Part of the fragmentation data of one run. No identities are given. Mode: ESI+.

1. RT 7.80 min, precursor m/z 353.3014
97.099	33
109.100	66
148.125	26
149.135	21
163.111	25
193.164	17
209.225	29
230.150	20
259.252	30
309.247	16
309.285	17
331.298	17
351.250	383
353.303	999

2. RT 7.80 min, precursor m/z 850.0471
248.919	53
297.942	43
299.927	70
407.333	51
497.362	44
499.269	90
543.959	47
675.985	213
677.019	42
808.003	999
809.006	242
846.663	51
847.579	77
850.057	392

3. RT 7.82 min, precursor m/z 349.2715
147.111	13
187.114	13
235.199	14
247.137	16
289.098	14
306.246	15
307.181	18
310.277	17
329.199	15
333.346	13
345.234	14
347.212	13
347.248	20
349.270	999

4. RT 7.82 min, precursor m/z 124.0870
105.949	67
124.086	999

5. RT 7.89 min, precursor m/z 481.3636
97.100	30
111.114	19
136.052	17
215.148	22
215.177	16
227.096	15
227.128	13
228.159	14
264.244	17
279.234	18
423.345	20
478.328	15
479.344	93
481.365	999

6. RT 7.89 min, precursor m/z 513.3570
107.087	123
166.094	92
187.116	86
233.116	90
249.149	118
266.245	194
355.263	86
367.196	86
371.247	103
393.186	89
427.297	99
441.296	96
511.366	254
513.363	999

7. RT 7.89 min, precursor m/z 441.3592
115.112	83
117.088	74
149.136	87
161.135	109
164.084	78
189.161	112
199.108	70
219.180	75
253.189	71
351.303	88
396.382	78
423.358	107
439.317	461
441.355	999

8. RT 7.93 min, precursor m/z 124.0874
123.087	27
123.969	119
124.086	999

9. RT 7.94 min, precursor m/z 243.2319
97.062	50
145.122	87
147.114	50
161.133	97
200.202	46
201.091	64
202.991	56
215.209	101
233.207	43
243.234	999

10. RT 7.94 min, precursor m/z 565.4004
280.260	77
282.278	239
312.264	132
375.182	75
411.277	72
532.291	93
547.399	300
548.393	69
551.459	158
562.404	72
562.480	76
563.382	85
563.423	241
565.402	999

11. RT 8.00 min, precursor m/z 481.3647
165.092	18
167.051	17
194.131	20
223.124	23
239.147	18
241.146	25
283.194	23
311.262	16
422.304	17
463.397	64
464.400	31
479.274	47
479.343	67
481.365	999

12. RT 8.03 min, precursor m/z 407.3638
97.103	823
107.087	594
111.117	715
137.130	884
142.119	479
159.114	614
173.136	809
267.208	560
269.232	574
283.243	999
298.263	695
312.276	574
325.288	702
345.325	526

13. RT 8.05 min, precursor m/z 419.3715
85.098	779
89.063	669
113.129	386
133.093	873
195.123	999
197.124	519
199.146	488
223.244	747
254.145	842
263.168	496
299.279	511
354.227	448
357.282	448
399.333	535

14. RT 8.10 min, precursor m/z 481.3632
115.111	107
117.094	125
144.094	34
149.096	36
175.129	71
185.140	33
209.122	47
231.202	32
233.173	89
234.179	58
244.023	33
479.185	36
479.342	185
481.364	999

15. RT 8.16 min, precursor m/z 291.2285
107.087	130
291.227	999

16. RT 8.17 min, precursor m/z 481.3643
128.060	24
144.109	26
169.125	33
199.172	23
207.101	25
251.045	35
319.299	29
353.269	26
381.338	26
418.267	25
463.253	24
479.220	27
479.360	93
481.367	999

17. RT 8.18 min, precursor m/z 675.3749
117.092	156
165.114	78
175.133	126
233.176	127
249.155	81
280.267	60
285.181	79
295.152	77
422.253	66
555.423	93
556.429	70
672.474	64
673.482	188
675.373	999

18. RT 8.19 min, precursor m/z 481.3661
93.071	28
107.079	30
143.072	30
178.166	33
197.160	33
213.109	29
225.121	32
226.217	26
246.231	31
256.171	38
338.210	29
387.237	28
479.344	270
481.366	999

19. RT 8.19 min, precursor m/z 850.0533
143.143	56
232.923	70
245.934	66
319.934	55
431.947	68
563.970	159
655.965	141
675.980	226
750.543	86
808.000	999
808.996	153
810.000	54
835.607	65
850.050	350

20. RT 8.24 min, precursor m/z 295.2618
97.104	476
111.120	249
124.117	209
125.136	315
161.127	238
163.148	351
190.170	274
197.155	234
199.178	234
221.225	230
237.109	238
245.222	999
263.233	476
264.245	619

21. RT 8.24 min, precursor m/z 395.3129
95.088	87
108.060	119
127.078	63
179.179	55
227.118	55
255.851	34
269.220	57
285.231	69
377.294	57
393.147	61
393.216	79
393.308	74
393.348	60
395.316	999

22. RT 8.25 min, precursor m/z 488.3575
82.075	115
123.114	122
136.119	105
137.136	135
160.046	100
163.147	135
174.070	134
177.163	113
188.144	142
214.089	123
217.162	108
367.338	154
485.367	139
488.351	999

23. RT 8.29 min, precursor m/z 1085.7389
85.099	22
131.070	22
185.079	23
293.129	22
298.306	17
331.198	25
374.240	30
563.267	18
563.500	18
1026.723	18
1039.799	18
1081.797	18
1082.796	28
1085.750	999

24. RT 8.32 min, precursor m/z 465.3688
109.100	69
177.114	87
191.115	104
195.106	85
201.156	78
219.161	90
237.107	68
251.082	62
251.120	73
377.224	69
411.365	64
463.347	127
463.390	87
465.371	999

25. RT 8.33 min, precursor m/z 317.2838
109.098	230
113.058	160
152.158	102
159.110	166
161.126	162
165.166	107
191.149	113
191.179	205
217.056	158
217.194	252
229.198	201
261.230	115
299.267	613
317.286	999

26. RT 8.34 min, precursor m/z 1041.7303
135.113	58
192.065	53
199.110	66
271.195	52
290.179	47
395.209	54
401.284	48
439.273	53
453.376	48
487.366	52
533.390	81
663.482	56
1039.682	86
1041.725	999

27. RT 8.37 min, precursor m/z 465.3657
83.049	74
110.104	121
139.074	80
145.098	72
149.055	86
164.130	69
168.107	81
177.114	68
209.150	152
221.135	104
281.239	133
394.822	81
463.349	332
465.368	999

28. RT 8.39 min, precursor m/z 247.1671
124.088	980
125.091	301
165.118	186
247.165	999

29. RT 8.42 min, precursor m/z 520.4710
96.091	278
102.101	350
112.081	325
165.091	278
201.128	426
251.151	278
266.254	375
284.267	443
309.107	337
361.188	299
417.263	303
505.409	493
518.469	375
520.470	999

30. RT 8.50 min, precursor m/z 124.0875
122.972	18
123.088	6
123.965	138
124.038	7
124.088	999

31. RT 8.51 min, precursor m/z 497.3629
139.076	64
195.102	129
215.151	78
249.149	157
297.222	105
313.255	91
331.224	117
355.266	133
399.292	109
480.443	102
495.310	260
495.360	85
495.440	142
497.361	999

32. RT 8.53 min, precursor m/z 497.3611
137.137	92
163.152	97
195.095	141
236.239	97
249.151	199
355.261	132
399.285	126
480.454	165
482.422	114
495.237	119
495.308	180
495.365	114
495.405	174
497.368	999

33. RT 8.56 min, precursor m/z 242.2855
165.091	102
226.162	21
242.288	999

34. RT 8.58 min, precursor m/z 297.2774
85.104	145
107.088	160
109.103	153
112.091	168
121.098	163
125.098	226
131.092	175
143.111	188
199.171	155
209.195	183
233.231	999
251.240	628
266.246	142
278.210	186

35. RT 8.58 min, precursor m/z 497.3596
109.062	61
130.126	60
165.091	81
195.097	91
271.116	57
287.208	74
353.282	58
355.274	91
477.454	60
494.390	64
495.297	82
495.329	105
495.436	167
497.357	999

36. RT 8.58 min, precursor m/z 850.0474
117.091	44
175.131	61
225.148	48
245.934	44
299.933	46
313.267	43
317.203	50
409.936	46
563.973	72
675.976	127
807.994	999
808.987	152
847.610	46
850.041	427

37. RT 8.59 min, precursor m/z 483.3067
129.096	123
157.126	122
189.163	151
200.215	130
233.140	117
251.119	123
258.281	101
315.243	115
355.307	101
356.292	103
437.330	120
481.317	111
481.364	485
483.305	999

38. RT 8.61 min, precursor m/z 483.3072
111.043	62
117.092	86
135.120	61
163.141	47
178.166	55
203.179	91
205.187	75
264.192	55
271.219	52
375.212	65
383.362	50
480.370	52
481.379	84
483.303	999

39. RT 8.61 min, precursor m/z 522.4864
249.188	63
249.218	61
252.268	112
262.247	124
270.234	60
280.262	271
281.259	81
284.256	142
285.258	67
294.272	120
298.273	173
504.468	169
506.445	67
522.481	999

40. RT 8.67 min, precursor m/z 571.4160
81.031	144
101.095	135
115.112	520
117.090	388
173.154	999
174.157	110
175.134	257
185.135	112
214.155	142
231.197	306
233.176	199
243.176	102
347.279	128
429.279	123

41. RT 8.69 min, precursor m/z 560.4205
101.096	142
115.076	94
115.112	886
116.114	111
117.091	876
173.154	999
174.157	94
175.134	729
176.139	105
231.197	127
233.176	575
234.185	123
291.216	223
349.259	133

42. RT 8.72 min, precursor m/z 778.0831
117.092	193
175.135	148
225.933	73
233.178	92
246.923	73
297.934	61
389.248	53
425.316	53
429.948	57
561.979	98
693.994	999
694.999	143
736.041	221
778.089	301

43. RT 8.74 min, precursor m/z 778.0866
99.077	74
115.073	72
117.093	230
175.132	200
233.173	129
292.219	64
429.952	68
449.966	88
521.953	76
561.975	88
693.992	999
694.985	191
736.035	393
778.088	310

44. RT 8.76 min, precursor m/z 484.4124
156.144	80
172.132	65
203.174	60
210.203	60
250.208	85
250.252	110
264.268	92
303.269	62
423.320	58
441.296	60
464.442	290
481.381	58
482.375	66
484.420	999

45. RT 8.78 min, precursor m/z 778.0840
159.136	65
233.173	75
297.931	83
317.940	53
429.951	112
449.949	119
503.333	72
541.951	54
561.978	82
693.990	999
694.995	146
736.027	152
737.069	70
778.079	407

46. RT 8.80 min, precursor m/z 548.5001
115.077	272
183.207	190
217.143	210
240.236	213
242.214	196
248.236	338
280.271	346
294.280	275
296.283	219
297.290	230
298.282	287
299.293	284
324.289	545
548.507	999

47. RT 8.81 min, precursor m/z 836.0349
115.076	208
117.091	205
164.149	190
175.131	205
236.959	180
238.256	163
255.945	175
345.253	184
481.966	203
675.973	360
676.010	291
808.004	514
809.018	282
836.029	999

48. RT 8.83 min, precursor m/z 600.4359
115.111	713
117.091	656
173.153	999
174.157	116
175.133	367
185.137	114
231.195	340
233.173	304
272.198	133
289.239	127
291.219	148
369.258	118
371.240	141
429.281	151

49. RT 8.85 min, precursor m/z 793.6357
117.090	99
145.120	999
175.132	140
233.173	44
289.236	201
290.240	41
433.354	58

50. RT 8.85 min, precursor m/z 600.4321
115.112	671
117.091	470
173.153	999
174.155	95
175.132	327
214.154	206
231.196	427
233.173	325
243.175	112
272.195	132
291.219	137
311.216	96
371.239	118
429.285	118

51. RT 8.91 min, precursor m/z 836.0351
117.089	671
118.094	370
147.101	274
157.119	347
175.133	753
233.173	639
245.941	470
291.210	351
299.929	269
339.933	452
431.946	388
808.014	999
808.994	452
833.612	338

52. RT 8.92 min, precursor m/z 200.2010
111.075	121
161.089	198
200.203	999

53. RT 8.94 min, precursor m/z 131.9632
121.965	999

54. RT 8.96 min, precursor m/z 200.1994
88.076	129
200.198	999

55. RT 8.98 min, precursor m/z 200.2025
99.789	25
123.085	101
200.203	999

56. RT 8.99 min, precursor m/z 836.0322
97.065	171
99.079	191
100.082	135
115.078	147
159.110	129
163.113	177
227.203	131
267.015	135
451.937	129
676.952	189
807.994	450
832.629	231
833.544	139
836.034	999

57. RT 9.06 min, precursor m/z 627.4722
101.096	101
115.112	527
117.091	403
173.154	999
174.158	133
175.134	249
214.155	224
231.196	288
233.174	231
243.177	99
289.237	85
291.217	131
371.235	122
429.280	82

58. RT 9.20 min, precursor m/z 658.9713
81.030	77
115.112	641
117.092	273
173.153	999
174.156	106
175.133	207
214.155	229
231.195	333
233.173	325
243.176	137
289.240	100
291.218	143
349.257	72
429.278	69

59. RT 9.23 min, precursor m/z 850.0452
117.092	48
175.135	62
675.977	125
807.996	999
808.999	188
850.047	411

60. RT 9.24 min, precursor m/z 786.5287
101.061	100
123.093	149
124.086	725
125.089	246
327.077	134
383.139	149
439.191	265
495.270	471
551.324	184
552.330	105
607.383	180
608.384	132
663.450	999
664.459	293

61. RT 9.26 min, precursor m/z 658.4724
101.096	82
115.112	606
117.091	360
173.154	999
174.157	147
175.133	287
214.156	155
231.194	350
233.173	354
243.173	111
272.195	83
291.213	101
311.222	80
429.281	189

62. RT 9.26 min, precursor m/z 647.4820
101.095	108
115.076	111
115.112	706
117.090	999
157.122	75
173.154	942
174.158	116
175.132	857
176.136	128
231.197	141
233.173	508
234.179	78
291.219	296
349.259	145

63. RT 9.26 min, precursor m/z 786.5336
123.095	202
124.088	999
125.089	160
327.075	190
383.138	167
439.205	424
495.268	384
496.278	267
551.324	236
552.326	145
607.377	301
608.399	120
663.454	442
664.458	396

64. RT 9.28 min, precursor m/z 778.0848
225.927	55
235.968	77
243.941	53
338.932	63
357.946	72
409.952	72
429.944	135
521.965	60
561.969	87
581.976	56
693.994	999
694.997	213
736.033	221
778.088	313

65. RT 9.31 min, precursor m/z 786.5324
101.095	235
117.092	108
124.088	999
125.086	251
327.074	198
439.196	392
495.265	719
496.278	150
551.326	472
552.325	173
607.387	287
608.406	106
663.459	643
664.458	257

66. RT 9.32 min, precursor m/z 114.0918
113.109	161
114.033	166
114.091	999
114.183	38

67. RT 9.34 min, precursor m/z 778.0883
226.926	71
317.939	88
327.978	90
429.953	88
541.969	81
561.970	131
579.989	56
693.991	999
694.980	59
736.042	192
736.103	56
737.045	61
774.576	76
778.087	295

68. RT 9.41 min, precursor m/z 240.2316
200.201	162
240.230	999

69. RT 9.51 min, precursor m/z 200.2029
116.104	60
142.936	63
176.019	111
181.119	90
200.201	999

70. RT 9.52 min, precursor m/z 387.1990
98.984	161
113.061	146
137.096	216
179.105	114
200.896	53
253.096	96
289.137	108
327.004	126
340.361	129
344.989	123
385.188	172
385.268	196
387.198	999

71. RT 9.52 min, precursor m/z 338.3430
107.089	30
128.111	140
192.993	44
193.160	106
219.212	108
255.091	44
261.089	47
293.162	121
338.346	999

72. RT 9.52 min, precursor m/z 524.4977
125.135	150
166.097	113
236.249	184
250.254	193
254.246	148
264.268	999
265.276	202
278.280	157
282.285	246
296.294	180
297.306	108
319.133	128
506.494	691
507.501	377

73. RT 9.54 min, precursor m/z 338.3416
181.155	493
205.191	999
257.258	567
279.226	641
321.328	753

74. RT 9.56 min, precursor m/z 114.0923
97.061	105
114.092	999

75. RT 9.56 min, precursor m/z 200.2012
177.955	115
200.200	999

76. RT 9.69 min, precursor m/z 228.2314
148.001	79
169.083	275
228.229	999

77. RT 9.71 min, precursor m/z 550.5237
167.108	112
171.099	124
250.256	999
252.268	228
264.278	114
266.286	178
268.269	306
276.275	148
278.284	442
296.294	200
305.133	160
532.510	743
536.479	134
547.488	116

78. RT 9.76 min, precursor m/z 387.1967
139.079	582
201.018	198
237.177	373
286.334	505
292.192	658
303.169	527
325.198	417
339.945	615
341.194	878
342.197	428
360.334	198
365.986	571
385.216	999
385.248	757

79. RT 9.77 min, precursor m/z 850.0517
175.135	44
227.928	47
233.180	49
349.261	46
451.957	44
523.945	44
655.981	43
675.985	101
808.002	999
809.008	241
810.004	45
850.049	459

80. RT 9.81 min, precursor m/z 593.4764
173.153	65
281.058	66
295.157	58
304.972	66
306.244	45
310.313	123
320.130	82
328.331	50
340.256	57
547.476	102
571.368	47
590.533	79
591.494	145
593.471	999

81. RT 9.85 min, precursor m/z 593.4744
79.056	93
281.272	74
310.308	70
321.128	66
332.299	107
338.331	77
486.262	71
572.499	68
577.466	66
578.555	66
590.509	160
591.485	126
591.519	156
593.471	999

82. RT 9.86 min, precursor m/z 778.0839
145.088	58
173.120	58
174.159	54
249.205	50
317.928	47
327.196	71
429.946	97
449.957	49
561.958	67
561.987	88
693.982	999
694.972	59
736.046	192
778.090	244

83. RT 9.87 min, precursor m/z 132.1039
103.956	121
121.967	999
122.959	62
132.101	244

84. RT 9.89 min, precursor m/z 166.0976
124.085	337
166.098	999

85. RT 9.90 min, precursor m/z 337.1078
164.870	125
184.891	78
237.122	107
278.039	72
280.146	172
293.090	52
299.050	60
317.961	103
321.310	146
335.147	159
337.107	999

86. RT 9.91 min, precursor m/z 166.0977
123.090	155
124.087	472
125.078	80
166.099	999

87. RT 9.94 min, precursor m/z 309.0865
90.979	247
106.952	244
164.869	146
212.006	106
218.895	120
239.013	135
245.047	138
251.030	117
255.867	223
268.063	725
269.068	130
269.086	109
270.062	117
309.085	999

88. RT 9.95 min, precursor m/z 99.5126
88.003	999
90.949	851
92.944	641

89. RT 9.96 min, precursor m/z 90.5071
75.944	658
77.998	865
87.005	901
88.501	999
90.507	877

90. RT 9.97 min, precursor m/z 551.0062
115.961	530
166.026	585
229.919	999
256.965	701
321.926	883
409.974	486
433.937	486
453.942	668
510.032	624
526.988	712
527.478	706
527.984	800
528.966	546
539.500	574

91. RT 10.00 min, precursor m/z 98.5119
79.001	343
87.004	999
88.002	293
88.022	300
90.948	819
96.010	410

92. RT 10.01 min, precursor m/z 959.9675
102.950	62
264.914	56
283.866	44
305.905	50
318.866	53
323.906	61
344.863	48
345.938	48
426.813	50
539.086	53
813.507	67
914.798	56
958.020	50
959.958	999

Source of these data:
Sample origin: Homo sapiens
Acquired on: maXis
Preparation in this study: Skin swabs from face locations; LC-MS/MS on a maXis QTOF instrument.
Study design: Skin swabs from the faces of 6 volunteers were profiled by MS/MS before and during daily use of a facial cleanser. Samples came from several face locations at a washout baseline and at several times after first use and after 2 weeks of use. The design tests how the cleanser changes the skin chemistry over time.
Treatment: Colgate facial cleanser
Material: facial skin swab
Time: day 14, 4 hours after use
Study: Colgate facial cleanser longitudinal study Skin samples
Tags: Facial cleanser, skin, temporal
